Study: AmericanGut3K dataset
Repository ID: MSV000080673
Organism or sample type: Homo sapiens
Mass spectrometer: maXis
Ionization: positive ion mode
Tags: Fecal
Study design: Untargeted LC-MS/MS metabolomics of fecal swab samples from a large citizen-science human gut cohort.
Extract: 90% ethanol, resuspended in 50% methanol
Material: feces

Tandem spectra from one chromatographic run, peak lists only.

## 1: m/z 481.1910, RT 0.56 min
BEGIN PEAKS
- 170.0677, 97
- 180.1705, 110
- 181.0996, 86
- 218.0318, 86
- 261.0968, 161
- 303.1646, 91
- 342.1091, 105
- 397.7039, 102
- 463.1875, 86
- 481.1938, 1000
END PEAKS

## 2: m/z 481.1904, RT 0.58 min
BEGIN PEAKS
- 156.1149, 66
- 189.0961, 65
- 214.1334, 63
- 239.0931, 87
- 261.0995, 109
- 421.1659, 63
- 450.3601, 71
- 463.1801, 65
- 479.1238, 73
- 481.1871, 1000
END PEAKS

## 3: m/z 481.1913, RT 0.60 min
BEGIN PEAKS
- 104.0542, 39
- 111.0444, 37
- 229.1497, 50
- 252.0824, 127
- 272.0683, 34
- 393.0947, 36
- 421.1658, 53
- 422.1703, 50
- 447.0979, 38
- 481.1891, 1000
END PEAKS

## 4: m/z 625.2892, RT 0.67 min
BEGIN PEAKS
- 166.0872, 30
- 245.9382, 44
- 246.9220, 29
- 247.9326, 34
- 393.9699, 36
- 477.9901, 49
- 540.0062, 108
- 558.0189, 50
- 622.0293, 1000
- 623.0330, 239
END PEAKS

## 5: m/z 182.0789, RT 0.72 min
BEGIN PEAKS
- 84.0424, 79
- 89.0234, 111
- 97.9696, 152
- 130.0626, 97
- 131.9760, 106
- 137.0545, 88
- 139.9615, 117
- 159.9680, 378
- 164.0752, 111
- 182.0810, 1000
END PEAKS

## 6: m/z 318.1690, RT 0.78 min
BEGIN PEAKS
- 144.0649, 767
- 155.1269, 406
- 160.0943, 331
- 217.1205, 542
- 256.1246, 338
- 273.0636, 361
- 275.1017, 308
- 300.1643, 278
- 316.1909, 384
- 318.1700, 1000
END PEAKS

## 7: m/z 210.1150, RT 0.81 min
BEGIN PEAKS
- 87.0447, 198
- 100.0755, 207
- 103.0395, 140
- 110.0603, 210
- 155.9958, 100
- 165.1013, 122
- 175.0820, 131
- 193.0615, 94
- 205.0425, 100
- 210.1115, 1000
END PEAKS

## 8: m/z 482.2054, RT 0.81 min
BEGIN PEAKS
- 122.0671, 711
- 168.0592, 692
- 210.0594, 808
- 215.0660, 904
- 323.0765, 730
- 348.0787, 673
- 354.1557, 673
- 381.6844, 1000
- 422.1680, 634
- 475.2256, 730
END PEAKS

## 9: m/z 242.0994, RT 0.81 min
BEGIN PEAKS
- 113.0909, 119
- 117.0580, 77
- 119.0731, 87
- 124.0434, 104
- 132.0956, 92
- 193.0518, 92
- 194.0773, 80
- 203.0966, 85
- 225.1154, 82
- 242.1032, 1000
END PEAKS

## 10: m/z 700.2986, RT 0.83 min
BEGIN PEAKS
- 118.0891, 76
- 204.9767, 76
- 310.1503, 86
- 477.1313, 93
- 477.1776, 121
- 479.1910, 119
- 481.1482, 109
- 481.1890, 1000
- 482.2011, 385
- 483.1936, 76
END PEAKS

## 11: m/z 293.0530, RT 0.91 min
BEGIN PEAKS
- 133.0154, 156
- 163.0335, 106
- 177.0461, 201
- 203.0548, 109
- 223.0726, 129
- 247.0493, 154
- 249.0847, 86
- 265.0615, 1000
- 266.0685, 75
- 291.1274, 79
END PEAKS

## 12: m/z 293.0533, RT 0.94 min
BEGIN PEAKS
- 133.0180, 107
- 173.0866, 114
- 177.0434, 163
- 181.0955, 87
- 193.1598, 104
- 221.0708, 136
- 233.0591, 102
- 247.0456, 192
- 265.0587, 1000
- 266.0631, 107
END PEAKS

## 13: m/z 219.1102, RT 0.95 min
BEGIN PEAKS
- 87.0825, 65
- 90.0539, 158
- 98.0219, 60
- 100.0377, 66
- 124.0745, 82
- 184.0986, 89
- 202.1060, 204
- 209.0769, 65
- 217.1055, 1000
- 219.1104, 366
END PEAKS

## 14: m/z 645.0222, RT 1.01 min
BEGIN PEAKS
- 156.0758, 226
- 283.1012, 212
- 312.7993, 197
- 316.0868, 226
- 363.0711, 306
- 463.1814, 482
- 548.0684, 248
- 598.9266, 241
- 643.2426, 1000
- 645.0137, 423
END PEAKS

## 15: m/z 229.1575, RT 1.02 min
BEGIN PEAKS
- 95.0866, 63
- 118.9630, 68
- 120.0903, 63
- 129.1019, 78
- 182.1032, 66
- 183.0674, 93
- 183.1388, 71
- 193.9673, 83
- 220.1326, 78
- 229.1557, 1000
END PEAKS

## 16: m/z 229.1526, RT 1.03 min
BEGIN PEAKS
- 127.9988, 600
- 139.9273, 673
- 151.1133, 673
- 178.9466, 563
- 181.9500, 1000
- 182.1181, 891
- 194.1562, 582
- 202.2210, 582
- 213.1197, 818
- 219.1155, 654
END PEAKS

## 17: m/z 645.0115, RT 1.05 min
BEGIN PEAKS
- 266.0119, 130
- 331.0743, 141
- 331.1132, 118
- 335.9862, 126
- 463.1688, 160
- 474.4921, 115
- 500.0879, 141
- 537.1973, 126
- 641.5044, 134
- 643.2466, 1000
END PEAKS

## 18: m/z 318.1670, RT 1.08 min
BEGIN PEAKS
- 144.0589, 62
- 180.0801, 62
- 198.0874, 149
- 203.1029, 69
- 253.9749, 75
- 272.1174, 103
- 297.9118, 93
- 301.1186, 73
- 316.1891, 89
- 318.1649, 1000
END PEAKS

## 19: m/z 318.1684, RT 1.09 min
BEGIN PEAKS
- 87.0544, 66
- 144.0666, 104
- 146.0891, 68
- 171.1130, 70
- 198.0847, 76
- 203.0195, 74
- 216.0954, 68
- 264.7057, 96
- 316.1969, 126
- 318.1648, 1000
END PEAKS

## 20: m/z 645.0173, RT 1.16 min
BEGIN PEAKS
- 241.0782, 248
- 292.0147, 277
- 379.0829, 262
- 526.2818, 319
- 562.0974, 277
- 573.2062, 227
- 637.0216, 234
- 642.4798, 234
- 643.2418, 1000
- 645.0132, 787
END PEAKS

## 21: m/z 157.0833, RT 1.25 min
BEGIN PEAKS
- 79.0206, 151
- 87.9416, 73
- 97.0074, 91
- 106.9887, 133
- 111.0862, 102
- 117.0779, 89
- 125.0012, 97
- 135.9435, 144
- 141.0309, 91
- 157.0834, 1000
END PEAKS

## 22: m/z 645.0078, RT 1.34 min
BEGIN PEAKS
- 235.0379, 485
- 355.1441, 439
- 392.0352, 454
- 412.1377, 394
- 430.9831, 591
- 561.1113, 424
- 618.7315, 591
- 642.4959, 424
- 643.2363, 712
- 645.0067, 1000
END PEAKS

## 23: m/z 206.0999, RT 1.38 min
BEGIN PEAKS
- 118.0648, 251
- 120.0774, 81
- 144.0847, 173
- 146.0600, 625
- 159.0895, 215
- 170.0622, 204
- 182.0322, 65
- 188.0697, 1000
- 189.0742, 123
- 195.0099, 95
END PEAKS

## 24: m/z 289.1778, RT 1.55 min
BEGIN PEAKS
- 101.0609, 93
- 121.0621, 99
- 173.1082, 90
- 175.0679, 111
- 227.2292, 115
- 235.9078, 96
- 251.1655, 90
- 257.1523, 93
- 286.0934, 99
- 289.1752, 1000
END PEAKS

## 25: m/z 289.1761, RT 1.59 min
BEGIN PEAKS
- 81.0705, 70
- 131.0786, 61
- 159.0750, 76
- 189.1222, 146
- 220.9936, 64
- 238.9086, 74
- 265.0771, 68
- 272.1321, 74
- 287.1315, 68
- 289.1746, 1000
END PEAKS

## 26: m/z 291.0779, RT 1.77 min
BEGIN PEAKS
- 121.0262, 96
- 134.0453, 99
- 145.0164, 99
- 173.0638, 91
- 195.0526, 276
- 221.0559, 111
- 233.0872, 101
- 265.1139, 94
- 289.0894, 1000
- 291.0780, 608
END PEAKS

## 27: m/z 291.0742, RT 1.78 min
BEGIN PEAKS
- 115.0039, 167
- 151.0294, 137
- 163.0296, 161
- 177.0461, 167
- 195.0538, 319
- 207.0534, 114
- 223.0237, 140
- 231.0848, 389
- 239.0735, 170
- 289.0883, 1000
END PEAKS

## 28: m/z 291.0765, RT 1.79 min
BEGIN PEAKS
- 151.0297, 114
- 195.0551, 125
- 207.0489, 122
- 221.0711, 119
- 231.0835, 175
- 247.0865, 97
- 251.0816, 114
- 265.0894, 87
- 289.0889, 1000
- 291.0788, 597
END PEAKS

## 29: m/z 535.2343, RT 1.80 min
BEGIN PEAKS
- 229.1037, 33
- 257.0900, 24
- 261.1320, 132
- 262.1374, 34
- 297.0924, 1000
- 298.0959, 112
END PEAKS

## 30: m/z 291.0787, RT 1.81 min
BEGIN PEAKS
- 133.0162, 75
- 177.0438, 76
- 195.0573, 78
- 205.0224, 75
- 207.0534, 99
- 221.0674, 162
- 232.0886, 78
- 251.0825, 71
- 289.0912, 1000
- 291.0786, 833
END PEAKS
